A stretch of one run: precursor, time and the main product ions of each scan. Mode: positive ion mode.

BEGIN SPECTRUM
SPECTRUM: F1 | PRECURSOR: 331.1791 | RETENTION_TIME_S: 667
| m/e | RA |
| :-: | :-: |
| 313.1814 | 170 |
| 257.1198 | 107 |
| 239.1014 | 112 |
| 229.0830 | 140 |
| 217.0877 | 121 |
| 205.0851 | 247 |
| 187.0736 | 115 |
| 159.0780 | 101 |
| 109.1025 | 999 |
| 67.0540 | 140 |
END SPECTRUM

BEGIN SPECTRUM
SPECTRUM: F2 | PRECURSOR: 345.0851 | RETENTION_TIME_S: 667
| m/e | RA |
| :-: | :-: |
| 331.0773 | 167 |
| 330.0716 | 999 |
| 312.0599 | 669 |
| 285.0653 | 107 |
| 284.0646 | 216 |
| 281.1485 | 137 |
| 225.0843 | 118 |
| 203.0677 | 133 |
| 109.1015 | 173 |
| 107.0850 | 299 |
END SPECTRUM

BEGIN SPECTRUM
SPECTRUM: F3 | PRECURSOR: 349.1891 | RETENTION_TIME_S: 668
| m/e | RA |
| :-: | :-: |
| 331.1932 | 730 |
| 314.1790 | 289 |
| 313.1805 | 594 |
| 301.1791 | 265 |
| 248.1025 | 243 |
| 229.0850 | 480 |
| 217.0847 | 442 |
| 211.1130 | 226 |
| 205.0905 | 525 |
| 109.1016 | 999 |
END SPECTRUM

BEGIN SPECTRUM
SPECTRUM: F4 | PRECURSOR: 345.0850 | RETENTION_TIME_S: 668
| m/e | RA |
| :-: | :-: |
| 331.0759 | 122 |
| 330.0735 | 999 |
| 313.0603 | 101 |
| 312.0623 | 580 |
| 284.0673 | 203 |
| 281.1464 | 74 |
| 175.0735 | 130 |
| 161.0607 | 78 |
| 107.0890 | 239 |
| 95.0847 | 113 |
END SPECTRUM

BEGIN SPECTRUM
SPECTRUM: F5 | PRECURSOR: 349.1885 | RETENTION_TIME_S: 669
| m/e | RA |
| :-: | :-: |
| 331.1898 | 617 |
| 313.1787 | 677 |
| 261.1148 | 179 |
| 248.1050 | 171 |
| 231.1028 | 243 |
| 229.0859 | 330 |
| 217.0882 | 180 |
| 205.0865 | 474 |
| 109.1011 | 999 |
| 83.0847 | 171 |
END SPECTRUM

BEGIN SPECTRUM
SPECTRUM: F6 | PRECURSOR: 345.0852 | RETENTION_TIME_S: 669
| m/e | RA |
| :-: | :-: |
| 331.0755 | 160 |
| 330.0746 | 999 |
| 329.1808 | 55 |
| 313.0583 | 96 |
| 312.0606 | 762 |
| 284.0720 | 217 |
| 261.1026 | 62 |
| 241.0816 | 47 |
| 205.0809 | 47 |
| 107.0865 | 103 |
END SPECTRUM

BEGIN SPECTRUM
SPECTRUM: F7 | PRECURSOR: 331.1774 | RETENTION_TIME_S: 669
| m/e | RA |
| :-: | :-: |
| 313.1784 | 191 |
| 261.1108 | 63 |
| 243.0987 | 95 |
| 229.0864 | 141 |
| 205.0860 | 111 |
| 187.0734 | 121 |
| 110.1045 | 89 |
| 109.1016 | 999 |
| 81.0699 | 84 |
| 67.0528 | 167 |
END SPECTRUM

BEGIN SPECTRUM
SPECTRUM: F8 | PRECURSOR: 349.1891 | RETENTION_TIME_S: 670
| m/e | RA |
| :-: | :-: |
| 331.1899 | 635 |
| 313.1830 | 593 |
| 261.1103 | 220 |
| 243.1007 | 229 |
| 231.1023 | 198 |
| 229.0862 | 375 |
| 217.0842 | 187 |
| 205.0873 | 432 |
| 109.1015 | 999 |
| 67.0522 | 192 |
END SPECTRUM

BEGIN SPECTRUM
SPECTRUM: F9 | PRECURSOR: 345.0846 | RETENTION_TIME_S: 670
| m/e | RA |
| :-: | :-: |
| 331.0697 | 181 |
| 330.0718 | 999 |
| 329.0625 | 68 |
| 313.0709 | 85 |
| 312.0608 | 608 |
| 285.0692 | 124 |
| 284.0686 | 278 |
| 214.1368 | 51 |
| 214.0590 | 72 |
| 211.1146 | 46 |
END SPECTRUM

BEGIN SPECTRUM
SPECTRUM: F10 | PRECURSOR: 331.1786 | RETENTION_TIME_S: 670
| m/e | RA |
| :-: | :-: |
| 313.1798 | 121 |
| 231.0986 | 108 |
| 229.0862 | 160 |
| 205.0871 | 200 |
| 187.0783 | 109 |
| 110.1040 | 94 |
| 109.1012 | 999 |
| 83.0845 | 83 |
| 81.0707 | 92 |
| 67.0536 | 159 |
END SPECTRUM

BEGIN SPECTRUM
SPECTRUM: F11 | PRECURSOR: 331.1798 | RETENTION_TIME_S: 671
| m/e | RA |
| :-: | :-: |
| 313.1792 | 130 |
| 295.1676 | 89 |
| 229.0827 | 150 |
| 228.0750 | 89 |
| 217.0824 | 113 |
| 205.0845 | 220 |
| 187.0746 | 112 |
| 159.0793 | 114 |
| 109.1010 | 999 |
| 67.0557 | 160 |
END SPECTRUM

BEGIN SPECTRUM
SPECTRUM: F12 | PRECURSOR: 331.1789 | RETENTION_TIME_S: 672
| m/e | RA |
| :-: | :-: |
| 314.1838 | 79 |
| 313.1809 | 231 |
| 243.1003 | 79 |
| 229.0858 | 144 |
| 205.0838 | 191 |
| 187.0743 | 120 |
| 110.1062 | 117 |
| 109.1013 | 999 |
| 83.0827 | 100 |
| 67.0541 | 144 |
END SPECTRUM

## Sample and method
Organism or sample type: Eremophila glabra
Acquired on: micrOTOF-Q II
Material: leaf extract
Phylogenetic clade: h14
Setting: eremean
Title: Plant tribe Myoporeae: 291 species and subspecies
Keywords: Eremophila, Scrophulariaceae, Myoporeae, diterpenoid, serrulatane, viscidane
